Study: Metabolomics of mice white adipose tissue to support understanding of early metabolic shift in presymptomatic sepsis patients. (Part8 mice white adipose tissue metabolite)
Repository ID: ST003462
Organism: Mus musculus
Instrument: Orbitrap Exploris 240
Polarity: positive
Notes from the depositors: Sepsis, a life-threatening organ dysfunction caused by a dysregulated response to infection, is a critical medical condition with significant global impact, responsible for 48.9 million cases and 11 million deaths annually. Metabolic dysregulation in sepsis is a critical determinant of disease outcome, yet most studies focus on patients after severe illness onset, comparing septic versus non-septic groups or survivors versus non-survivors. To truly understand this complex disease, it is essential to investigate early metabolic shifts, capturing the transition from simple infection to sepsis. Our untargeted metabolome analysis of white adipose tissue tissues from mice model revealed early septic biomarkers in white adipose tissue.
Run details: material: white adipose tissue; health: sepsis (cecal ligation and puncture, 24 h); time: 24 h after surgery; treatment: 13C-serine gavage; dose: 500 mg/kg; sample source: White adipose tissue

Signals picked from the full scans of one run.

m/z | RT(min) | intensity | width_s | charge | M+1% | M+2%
377.146 | 5.70 | 1.4e5 | 3 | - | - | -
318.191 | 5.71 | 9.5e4 | 3 | - | - | -
131.070 | 5.73 | 8.4e4 | 31 | - | - | -
481.798 | 5.74 | 2.0e5 | 3 | - | - | -
321.535 | 5.74 | 1.7e5 | 2 | - | - | -
203.139 | 5.74 | 7.6e4 | 2 | - | - | -
179.091 | 5.75 | 1.8e5 | 3 | - | - | -
73.028 | 5.75 | 1.2e5 | 4 | - | - | -
250.144 | 5.75 | 7.6e4 | 10 | - | - | -
300.202 | 5.76 | 3.5e5 | 3 | - | - | -
293.191 | 5.76 | 2.6e5 | 3 | - | - | -
283.175 | 5.76 | 1.9e5 | 3 | - | - | -
585.375 | 5.76 | 1.7e5 | 2 | - | - | -
264.188 | 5.76 | 1.4e5 | 3 | - | - | -
346.222 | 5.77 | 2.3e5 | 3 | - | - | -
114.066 | 5.77 | 8.0e4 | 30 | - | - | -
664.786 | 5.79 | 1.8e5 | 6 | 2 | 82 | -
90.055 | 5.80 | 5.6e5 | 3 | - | - | -
184.097 | 5.80 | 2.9e5 | 3 | - | - | -
260.160 | 5.80 | 2.3e5 | 3 | - | - | -
258.074 | 5.80 | 1.9e5 | 3 | - | - | -
265.196 | 5.80 | 9.2e4 | 3 | 2 | 44 | -
246.114 | 5.80 | 8.6e4 | 3 | - | - | -
269.159 | 5.81 | 5.8e5 | 5 | 1 | 12 | -
115.075 | 5.81 | 1.3e5 | 6 | - | - | -
240.079 | 5.81 | 1.2e5 | 3 | - | - | -
237.123 | 5.81 | 1.0e5 | 3 | - | - | -
206.139 | 5.82 | 5.6e5 | 4 | 1 | 11 | -
384.115 | 5.82 | 1.9e5 | 3 | - | - | -
196.097 | 5.82 | 8.9e4 | 3 | - | - | -
228.121 | 5.82 | 6.9e4 | 3 | - | - | -
234.177 | 5.83 | 2.7e5 | 3 | - | - | -
193.138 | 5.83 | 2.3e5 | 3 | - | - | -
467.348 | 5.83 | 1.8e5 | 3 | - | - | -
441.332 | 5.83 | 1.0e5 | 2 | - | - | -
196.170 | 5.84 | 2.5e5 | 4 | 1 | 15 | -
165.112 | 5.84 | 1.0e5 | 6 | - | - | -
181.072 | 5.85 | 1.3e5 | 3 | - | - | -
284.134 | 5.85 | 7.7e4 | 3 | - | - | -
203.139 | 5.87 | 2.9e5 | 3 | - | - | -
299.190 | 5.87 | 8.7e4 | 3 | - | - | -
115.039 | 5.88 | 4.5e5 | 3 | - | - | -
145.086 | 5.88 | 1.3e5 | 3 | - | - | -
233.149 | 5.89 | 2.1e5 | 3 | - | - | -
252.109 | 5.89 | 1.6e5 | 4 | - | - | -
304.175 | 5.90 | 3.0e5 | 4 | 1 | 17 | -
269.159 | 5.91 | 4.0e5 | 3 | - | - | -
135.102 | 5.91 | 2.4e5 | 3 | - | - | -
157.083 | 5.91 | 2.0e5 | 3 | - | - | -
117.091 | 5.91 | 1.5e5 | 4 | - | - | -
292.201 | 5.91 | 1.5e5 | 3 | - | - | -
270.155 | 5.92 | 2.7e5 | 3 | - | - | -
142.086 | 5.92 | 8.2e4 | 9 | - | - | -
235.118 | 5.92 | 8.0e4 | 3 | - | - | -
155.070 | 5.92 | 7.7e4 | 5 | - | - | -
663.690 | 5.92 | 6.9e4 | 5 | - | - | -
207.123 | 5.92 | 6.9e4 | 3 | - | - | -
258.170 | 5.94 | 4.4e5 | 3 | - | - | -
585.375 | 5.94 | 4.2e5 | 3 | 1 | 33 | -
85.065 | 5.94 | 3.4e5 | 3 | - | - | -
153.068 | 5.94 | 1.9e5 | 3 | - | - | -
196.078 | 5.94 | 1.7e5 | 3 | - | - | -
300.199 | 5.94 | 1.2e5 | 5 | - | - | -
111.044 | 5.94 | 1.2e5 | 3 | - | - | -
134.060 | 5.94 | 1.1e5 | 3 | - | - | -
653.887 | 5.94 | 1.0e5 | 3 | 2 | 91 | -
375.767 | 5.94 | 9.0e4 | 4 | - | - | -
159.102 | 5.95 | 3.6e5 | 3 | - | - | -
264.188 | 5.95 | 3.2e5 | 3 | - | - | -
71.049 | 5.95 | 8.5e4 | 4 | - | - | -
95.060 | 5.96 | 2.5e5 | 5 | - | - | -
662.694 | 5.96 | 1.9e5 | 3 | 3 | 102 | -
231.170 | 5.96 | 1.1e5 | 3 | - | - | -
526.361 | 5.97 | 4.5e5 | 3 | 2 | 63 | -
344.228 | 5.97 | 3.9e5 | 3 | - | - | -
201.110 | 5.97 | 1.7e5 | 2 | - | - | -
165.112 | 5.98 | 3.1e5 | 3 | - | - | -
103.075 | 5.98 | 1.5e5 | 3 | - | - | -
130.147 | 5.98 | 9.3e4 | 3 | - | - | -
113.120 | 5.98 | 8.1e4 | 3 | - | - | -
199.108 | 5.98 | 6.1e4 | 4 | - | - | -
183.149 | 5.99 | 1.8e5 | 3 | - | - | -
243.134 | 5.99 | 9.8e4 | 3 | - | - | -
261.131 | 6.00 | 3.1e5 | 3 | - | - | -
177.112 | 6.00 | 2.5e5 | 3 | - | - | -
203.139 | 6.00 | 2.2e5 | 3 | - | - | -
362.759 | 6.02 | 2.0e5 | 2 | 2 | 41 | -
186.112 | 6.02 | 1.2e5 | 3 | - | - | -
476.624 | 6.02 | 9.7e4 | 3 | - | - | -
195.113 | 6.02 | 8.8e4 | 3 | - | - | -
829.096 | 6.02 | 7.6e4 | 3 | 3 | 105 | -
178.134 | 6.03 | 3.1e5 | 3 | - | - | -
375.767 | 6.03 | 1.8e5 | 3 | 2 | 56 | -
402.212 | 6.03 | 1.6e5 | 2 | - | - | -
247.128 | 6.03 | 8.2e4 | 3 | - | - | -
351.243 | 6.04 | 4.2e5 | 4 | 3 | 70 | -
692.044 | 6.04 | 1.7e5 | 3 | 3 | 118 | -
157.086 | 6.04 | 1.6e5 | 3 | - | - | -
263.684 | 6.04 | 7.0e4 | 4 | - | - | -
313.186 | 6.05 | 4.0e5 | 5 | 1 | 13 | -
208.133 | 6.05 | 1.5e5 | 7 | - | - | -
229.155 | 6.05 | 7.2e4 | 4 | - | - | -
292.201 | 6.06 | 2.4e5 | 2 | - | - | -
235.111 | 6.06 | 1.7e5 | 4 | - | - | -
330.212 | 6.06 | 1.5e5 | 5 | - | - | -
295.165 | 6.06 | 7.1e4 | 3 | - | - | -
822.735 | 6.07 | 3.7e5 | 2 | 3 | 129 | -
617.554 | 6.07 | 2.2e5 | 3 | - | - | -
617.304 | 6.07 | 1.7e5 | 3 | 2 | 106 | -
347.145 | 6.07 | 1.4e5 | 3 | - | - | -
253.118 | 6.07 | 1.3e5 | 3 | - | - | -
616.355 | 6.07 | 1.3e5 | 3 | 3 | 107 | -
135.102 | 6.09 | 4.7e5 | 7 | - | - | -
157.083 | 6.09 | 3.2e5 | 6 | - | - | -
117.091 | 6.09 | 3.1e5 | 7 | - | - | -
244.154 | 6.09 | 1.6e5 | 3 | - | - | -
152.128 | 6.09 | 1.0e5 | 7 | - | - | -
171.114 | 6.09 | 7.8e4 | 4 | - | - | -
563.666 | 6.10 | 2.4e5 | 3 | 3 | 99 | -
328.160 | 6.10 | 1.9e5 | 3 | - | - | -
423.001 | 6.10 | 1.2e5 | 3 | - | - | -
434.780 | 6.10 | 1.1e5 | 3 | - | - | -
404.706 | 6.11 | 1.3e5 | 3 | - | - | -
231.170 | 6.12 | 5.1e5 | 3 | - | - | -
223.117 | 6.12 | 2.9e5 | 13 | - | - | -
388.254 | 6.12 | 2.8e5 | 3 | - | - | -
203.091 | 6.12 | 1.6e5 | 3 | - | - | -
588.986 | 6.12 | 1.6e5 | 3 | 3 | 67 | -
222.149 | 6.13 | 4.0e5 | 3 | - | - | -
113.096 | 6.13 | 3.6e5 | 5 | - | - | -
158.118 | 6.13 | 2.9e5 | 5 | - | - | -
177.112 | 6.13 | 1.6e5 | 4 | - | - | -
241.095 | 6.13 | 7.6e4 | 5 | - | - | -
426.505 | 6.13 | 7.0e4 | 3 | - | - | -
219.123 | 6.13 | 6.5e4 | 6 | - | - | -
313.186 | 6.14 | 3.3e5 | 3 | - | - | -
203.139 | 6.14 | 2.0e5 | 5 | - | - | -
297.154 | 6.15 | 5.8e5 | 3 | - | - | -
445.636 | 6.15 | 2.0e5 | 7 | 3 | 92 | -
405.777 | 6.15 | 9.0e4 | 3 | - | - | -
701.389 | 6.17 | 2.4e5 | 3 | 3 | 109 | -
282.170 | 6.17 | 1.9e5 | 4 | - | - | -
179.128 | 6.17 | 1.7e5 | 3 | - | - | -
334.479 | 6.17 | 1.1e5 | 5 | - | - | -
343.199 | 6.17 | 8.5e4 | 3 | - | - | -
334.730 | 6.17 | 8.5e4 | 7 | - | - | -
667.951 | 6.17 | 7.7e4 | 6 | 2 | 92 | -
145.086 | 6.17 | 7.0e4 | 5 | - | - | -
612.665 | 6.18 | 6.3e5 | 3 | 3 | 105 | -
532.061 | 6.18 | 6.0e5 | 3 | - | - | -
621.058 | 6.18 | 2.5e5 | 3 | - | - | -
827.407 | 6.18 | 2.5e5 | 3 | 3 | 157 | -
726.049 | 6.18 | 1.8e5 | 3 | 3 | 105 | -
545.039 | 6.18 | 1.5e5 | 3 | - | - | -
620.807 | 6.18 | 1.4e5 | 3 | 2 | 112 | -
78.676 | 6.18 | 1.3e5 | 3 | - | - | -
184.144 | 6.18 | 1.2e5 | 5 | - | - | -
129.055 | 6.18 | 7.4e4 | 4 | - | - | -
114.055 | 6.18 | 6.3e4 | 80 | - | - | -
227.089 | 6.18 | 6.2e4 | 9 | - | - | -
715.404 | 6.19 | 1.9e5 | 3 | 3 | 101 | -
177.076 | 6.19 | 1.1e5 | 4 | - | - | -
446.305 | 6.19 | 7.9e4 | 7 | 3 | 49 | -
231.120 | 6.19 | 6.3e4 | 3 | - | - | -
209.138 | 6.20 | 4.6e5 | 3 | - | - | -
237.123 | 6.20 | 1.7e5 | 3 | - | - | -
433.791 | 6.20 | 1.1e5 | 3 | 2 | 46 | -
146.118 | 6.21 | 5.0e5 | 3 | - | - | -
171.115 | 6.21 | 2.5e5 | 3 | - | - | -
649.346 | 6.21 | 2.4e5 | 3 | 3 | 103 | -
86.096 | 6.21 | 2.2e5 | 10 | - | - | -
267.134 | 6.21 | 1.7e5 | 3 | - | - | -
199.097 | 6.21 | 1.2e5 | 3 | - | - | -
173.081 | 6.22 | 2.9e5 | 3 | - | - | -
190.107 | 6.22 | 2.5e5 | 3 | - | - | -
472.240 | 6.22 | 1.9e5 | 2 | - | - | -
109.101 | 6.22 | 1.7e5 | 3 | - | - | -
305.157 | 6.22 | 1.6e5 | 2 | - | - | -
185.115 | 6.22 | 1.3e5 | 3 | - | - | -
195.063 | 6.22 | 1.3e5 | 2 | - | - | -
137.060 | 6.22 | 1.2e5 | 3 | - | - | -
67.054 | 6.22 | 6.7e4 | 10 | - | - | -
83.049 | 6.22 | 6.6e4 | 10 | - | - | -
135.102 | 6.23 | 4.7e5 | 3 | - | - | -
374.239 | 6.23 | 3.1e5 | 4 | 1 | 15 | -
73.065 | 6.23 | 2.7e5 | 3 | - | - | -
535.064 | 6.23 | 2.3e5 | 2 | - | - | -
607.675 | 6.23 | 2.2e5 | 3 | 3 | 97 | -
432.280 | 6.23 | 2.1e5 | 3 | - | - | -
357.212 | 6.23 | 1.8e5 | 4 | - | - | -
535.315 | 6.23 | 1.6e5 | 3 | - | - | -
534.813 | 6.23 | 1.2e5 | 3 | - | - | -
712.748 | 6.23 | 1.2e5 | 2 | 3 | 117 | -
550.321 | 6.23 | 1.1e5 | 2 | - | - | -
658.175 | 6.25 | 9.8e4 | 3 | - | - | -
882.568 | 6.25 | 6.0e4 | 6 | - | - | -
372.187 | 6.27 | 4.3e5 | 3 | - | - | -
217.155 | 6.27 | 2.2e5 | 3 | - | - | -
187.144 | 6.27 | 2.0e5 | 3 | - | - | -
170.117 | 6.27 | 1.3e5 | 3 | - | - | -
277.118 | 6.27 | 8.8e4 | 3 | - | - | -
171.065 | 6.27 | 6.1e4 | 3 | - | - | -
209.138 | 6.28 | 6.4e5 | 3 | - | - | -
133.076 | 6.28 | 3.6e5 | 3 | - | - | -
157.086 | 6.28 | 1.4e5 | 6 | - | - | -
69.070 | 6.28 | 9.9e4 | 12 | - | - | -
103.075 | 6.29 | 7.1e4 | 24 | - | - | -
690.790 | 6.30 | 9.5e4 | 4 | - | - | -
360.238 | 6.30 | 6.4e4 | 3 | - | - | -
122.096 | 6.31 | 2.8e5 | 4 | - | - | -
330.212 | 6.31 | 2.4e5 | 3 | - | - | -
341.181 | 6.31 | 2.1e5 | 3 | - | - | -
197.066 | 6.31 | 1.3e5 | 7 | - | - | -
183.050 | 6.31 | 1.3e5 | 4 | - | - | -
191.017 | 6.31 | 9.5e4 | 3 | - | - | -
165.040 | 6.31 | 7.0e4 | 4 | - | - | -
263.149 | 6.31 | 6.3e4 | 5 | - | - | -
294.861 | 6.32 | 4.5e5 | 3 | 3 | 54 | -
227.175 | 6.32 | 3.8e5 | 5 | 1 | 13 | -
169.086 | 6.32 | 3.7e5 | 4 | 1 | 10 | -
792.076 | 6.32 | 2.3e5 | 3 | - | - | -
950.291 | 6.32 | 1.7e5 | 3 | - | - | -
950.492 | 6.32 | 1.7e5 | 3 | - | - | -
792.411 | 6.32 | 1.6e5 | 3 | - | - | -
791.911 | 6.32 | 1.5e5 | 3 | 3 | 101 | -
659.024 | 6.32 | 1.5e5 | 3 | - | - | -
950.691 | 6.32 | 1.3e5 | 3 | - | - | -
950.090 | 6.32 | 1.3e5 | 4 | - | - | -
828.423 | 6.32 | 9.2e4 | 3 | - | - | -
950.892 | 6.32 | 8.1e4 | 3 | - | - | -
949.890 | 6.32 | 6.7e4 | 3 | - | - | -
794.413 | 6.33 | 2.1e5 | 3 | 2 | 64 | -
204.123 | 6.33 | 1.5e5 | 4 | - | - | -
199.144 | 6.33 | 1.4e5 | 3 | - | - | -
952.893 | 6.33 | 1.2e5 | 3 | - | - | -
284.170 | 6.33 | 1.2e5 | 3 | - | - | -
267.144 | 6.33 | 1.1e5 | 3 | - | - | -
158.096 | 6.33 | 1.1e5 | 116 | - | - | -
540.029 | 6.33 | 9.8e4 | 6 | 3 | 100 | -
266.148 | 6.33 | 7.3e4 | 3 | - | - | -
405.524 | 6.33 | 6.6e4 | 6 | - | - | -
405.273 | 6.33 | 6.0e4 | 8 | - | - | -
183.102 | 6.35 | 5.5e5 | 5 | 1 | 10 | -
278.186 | 6.35 | 4.8e5 | 3 | - | - | -
237.123 | 6.35 | 1.9e5 | 3 | - | - | -
794.245 | 6.35 | 1.9e5 | 3 | 3 | 108 | -
953.095 | 6.35 | 1.6e5 | 3 | - | - | -
794.747 | 6.35 | 1.4e5 | 3 | - | - | -
953.295 | 6.35 | 1.3e5 | 3 | - | - | -
388.233 | 6.35 | 1.2e5 | 3 | - | - | -
223.094 | 6.35 | 9.6e4 | 21 | - | - | -
152.020 | 6.35 | 9.2e4 | 4 | - | - | -
953.696 | 6.35 | 7.3e4 | 3 | - | - | -
201.112 | 6.35 | 7.0e4 | 9 | - | - | -
132.044 | 6.35 | 7.0e4 | 5 | - | - | -
418.265 | 6.36 | 3.0e5 | 3 | - | - | -
172.133 | 6.36 | 2.0e5 | 4 | - | - | -
239.137 | 6.36 | 1.8e5 | 4 | - | - | -
112.112 | 6.36 | 6.4e4 | 3 | - | - | -
503.325 | 6.37 | 6.7e5 | 3 | 1 | 30 | 33
252.166 | 6.37 | 4.4e5 | 3 | 2 | 36 | -
225.110 | 6.37 | 2.7e5 | 5 | - | - | -
185.117 | 6.37 | 1.9e5 | 4 | - | - | -
85.065 | 6.37 | 1.7e5 | 8 | - | - | -
156.138 | 6.37 | 1.7e5 | 3 | - | - | -
149.023 | 6.37 | 8.9e4 | 6 | - | - | -
211.094 | 6.37 | 7.2e4 | 38 | - | - | -
287.081 | 6.38 | 7.4e4 | 3 | - | - | -
253.164 | 6.39 | 5.3e5 | 3 | 1 | 13 | -
188.152 | 6.39 | 3.9e5 | 3 | - | - | -
416.228 | 6.39 | 3.7e5 | 3 | 1 | 24 | -
416.212 | 6.39 | 3.5e5 | 3 | - | - | -
102.091 | 6.39 | 1.7e5 | 14 | - | - | -
395.750 | 6.39 | 1.2e5 | 2 | - | - | -
283.213 | 6.39 | 1.1e5 | 3 | - | - | -
128.131 | 6.39 | 8.7e4 | 2 | - | - | -
704.334 | 6.39 | 8.2e4 | 3 | 2 | 56 | -
181.086 | 6.39 | 8.1e4 | 5 | - | - | -
632.304 | 6.39 | 7.6e4 | 3 | - | - | -
180.102 | 6.41 | 3.7e5 | 3 | - | - | -
419.775 | 6.41 | 1.9e5 | 3 | 2 | 47 | -
278.233 | 6.41 | 1.5e5 | 4 | - | - | -
120.081 | 6.41 | 1.3e5 | 2 | - | - | -
237.133 | 6.41 | 9.8e4 | 3 | - | - | -
197.128 | 6.41 | 7.6e4 | 3 | - | - | -
581.380 | 6.41 | 7.3e4 | 3 | - | - | -
149.074 | 6.42 | 5.5e5 | 3 | - | - | -
301.119 | 6.42 | 3.9e5 | 3 | - | - | -
261.127 | 6.42 | 3.6e5 | 3 | - | - | -
279.136 | 6.42 | 2.2e5 | 4 | - | - | -
211.144 | 6.42 | 1.1e5 | 5 | - | - | -
741.701 | 6.42 | 8.3e4 | 3 | 3 | 101 | -
115.075 | 6.44 | 2.4e5 | 12 | - | - | -
358.222 | 6.45 | 3.2e5 | 3 | 1 | 21 | -
129.055 | 6.45 | 2.3e5 | 3 | - | - | -
374.239 | 6.45 | 1.8e5 | 3 | - | - | -
180.066 | 6.45 | 1.6e5 | 3 | - | - | -
72.044 | 6.45 | 7.3e4 | 108 | - | - | -
81.070 | 6.46 | 4.8e5 | 3 | - | - | -
202.180 | 6.46 | 4.2e5 | 3 | - | - | -
104.071 | 6.46 | 4.0e5 | 3 | - | - | -
127.075 | 6.46 | 2.8e5 | 3 | - | - | -
109.065 | 6.46 | 1.7e5 | 3 | - | - | -
462.291 | 6.46 | 1.5e5 | 3 | - | - | -
188.128 | 6.46 | 1.4e5 | 3 | - | - | -
202.107 | 6.46 | 9.1e4 | 3 | - | - | -
216.123 | 6.46 | 8.4e4 | 4 | - | - | -
122.060 | 6.46 | 8.4e4 | 3 | - | - | -
167.067 | 6.46 | 8.2e4 | 2 | - | - | -
156.102 | 6.47 | 3.1e5 | 3 | - | - | -
174.112 | 6.47 | 1.3e5 | 3 | - | - | -
298.097 | 6.47 | 1.3e5 | 3 | - | - | -
270.191 | 6.47 | 1.2e5 | 3 | - | - | -
121.065 | 6.47 | 6.6e4 | 4 | - | - | -
583.377 | 6.48 | 5.8e5 | 6 | 2 | 75 | -
389.588 | 6.48 | 3.5e5 | 5 | 3 | 40 | -
460.239 | 6.48 | 2.4e5 | 3 | - | - | -
657.687 | 6.48 | 1.1e5 | 2 | 3 | 76 | -
488.272 | 6.48 | 1.0e5 | 3 | - | - | -
243.123 | 6.48 | 6.5e4 | 5 | - | - | -
732.751 | 6.48 | 6.0e4 | 3 | - | - | -
573.817 | 6.49 | 2.2e5 | 3 | 2 | 63 | -
450.761 | 6.49 | 2.1e5 | 3 | - | - | -
328.196 | 6.49 | 2.0e5 | 3 | - | - | -
158.118 | 6.49 | 1.3e5 | 7 | - | - | -
222.149 | 6.49 | 1.3e5 | 5 | - | - | -
189.112 | 6.49 | 7.9e4 | 4 | - | - | -
263.142 | 6.50 | 1.3e5 | 3 | - | - | -
130.086 | 6.50 | 1.3e5 | 192 | - | - | -
179.128 | 6.50 | 1.1e5 | 7 | - | - | -
635.959 | 6.50 | 1.0e5 | 3 | - | - | -
218.139 | 6.50 | 9.1e4 | 5 | - | - | -
185.078 | 6.51 | 2.5e5 | 3 | - | - | -
145.086 | 6.51 | 2.5e5 | 3 | - | - | -
472.324 | 6.51 | 1.7e5 | 3 | - | - | -
191.128 | 6.51 | 1.5e5 | 5 | - | - | -
295.165 | 6.51 | 8.2e4 | 6 | - | - | -
683.855 | 6.51 | 7.2e4 | 3 | - | - | -
265.155 | 6.53 | 4.4e5 | 3 | - | - | -
414.249 | 6.53 | 3.7e5 | 3 | - | - | -
665.289 | 6.53 | 1.7e5 | 3 | 2 | 78 | -
314.217 | 6.54 | 1.7e5 | 3 | - | - | -
297.191 | 6.54 | 1.6e5 | 3 | - | - | -
99.044 | 6.54 | 1.6e5 | 8 | - | - | -
160.133 | 6.54 | 1.3e5 | 3 | - | - | -
114.128 | 6.54 | 6.9e4 | 3 | - | - | -
195.088 | 6.55 | 3.8e5 | 3 | - | - | -
418.265 | 6.55 | 1.8e5 | 3 | - | - | -
478.241 | 6.55 | 1.6e5 | 3 | - | - | -
154.123 | 6.55 | 1.6e5 | 3 | - | - | -
788.414 | 6.55 | 8.3e4 | 3 | - | - | -
98.060 | 6.55 | 6.3e4 | 7 | - | - | -
372.202 | 6.56 | 4.2e5 | 3 | - | - | -
253.164 | 6.56 | 2.8e5 | 3 | - | - | -
248.222 | 6.56 | 1.3e5 | 3 | - | - | -
197.081 | 6.56 | 1.2e5 | 3 | - | - | -
213.073 | 6.56 | 1.2e5 | 3 | - | - | -
670.592 | 6.57 | 4.5e5 | 3 | 2 | 49 | -
893.453 | 6.57 | 3.7e5 | 3 | 3 | 122 | -
670.342 | 6.57 | 3.5e5 | 3 | 2 | 120 | -
504.265 | 6.57 | 1.7e5 | 3 | - | - | -
223.154 | 6.58 | 3.1e5 | 5 | - | - | -
415.254 | 6.58 | 1.9e5 | 3 | - | - | -
349.217 | 6.58 | 1.1e5 | 3 | - | - | -
385.136 | 6.59 | 2.2e5 | 3 | 2 | 33 | -
772.325 | 6.59 | 1.2e5 | 3 | 3 | 109 | -
772.437 | 6.59 | 1.1e5 | 3 | 3 | 92 | -
177.091 | 6.59 | 1.0e5 | 3 | - | - | -
818.660 | 6.59 | 7.2e4 | 4 | - | - | -
245.186 | 6.61 | 3.1e5 | 3 | - | - | -
372.223 | 6.61 | 2.3e5 | 3 | - | - | -
772.548 | 6.61 | 1.6e5 | 3 | - | - | -
314.217 | 6.61 | 1.4e5 | 3 | - | - | -
782.330 | 6.61 | 1.1e5 | 3 | - | - | -
868.989 | 6.61 | 7.1e4 | 5 | - | - | -
490.286 | 6.62 | 5.3e5 | 3 | - | - | -
225.160 | 6.62 | 2.4e5 | 3 | - | - | -
497.480 | 6.62 | 2.3e5 | 3 | 2 | 74 | -
782.107 | 6.62 | 1.5e5 | 3 | - | - | -
782.218 | 6.62 | 1.4e5 | 5 | - | - | -
99.080 | 6.62 | 1.1e5 | 16 | - | - | -
511.793 | 6.62 | 7.0e4 | 3 | - | - | -
312.165 | 6.62 | 6.8e4 | 3 | - | - | -
478.269 | 6.62 | 6.8e4 | 5 | - | - | -
774.106 | 6.62 | 6.3e4 | 3 | - | - | -
187.096 | 6.63 | 5.4e5 | 3 | - | - | -
283.202 | 6.63 | 2.6e5 | 3 | - | - | -
209.078 | 6.63 | 1.6e5 | 3 | - | - | -
204.123 | 6.63 | 1.4e5 | 3 | - | - | -
151.075 | 6.63 | 1.2e5 | 3 | - | - | -
782.442 | 6.63 | 1.0e5 | 3 | - | - | -
168.066 | 6.63 | 8.0e4 | 3 | - | - | -
76.039 | 6.64 | 5.0e5 | 3 | - | - | -
761.445 | 6.64 | 3.2e5 | 3 | 3 | 107 | -
111.080 | 6.64 | 1.5e5 | 29 | - | - | -
462.291 | 6.64 | 1.5e5 | 3 | - | - | -
548.291 | 6.64 | 1.3e5 | 3 | - | - | -
314.175 | 6.64 | 1.2e5 | 3 | - | - | -
394.755 | 6.64 | 9.1e4 | 3 | - | - | -
334.223 | 6.65 | 4.9e5 | 3 | 1 | 17 | -
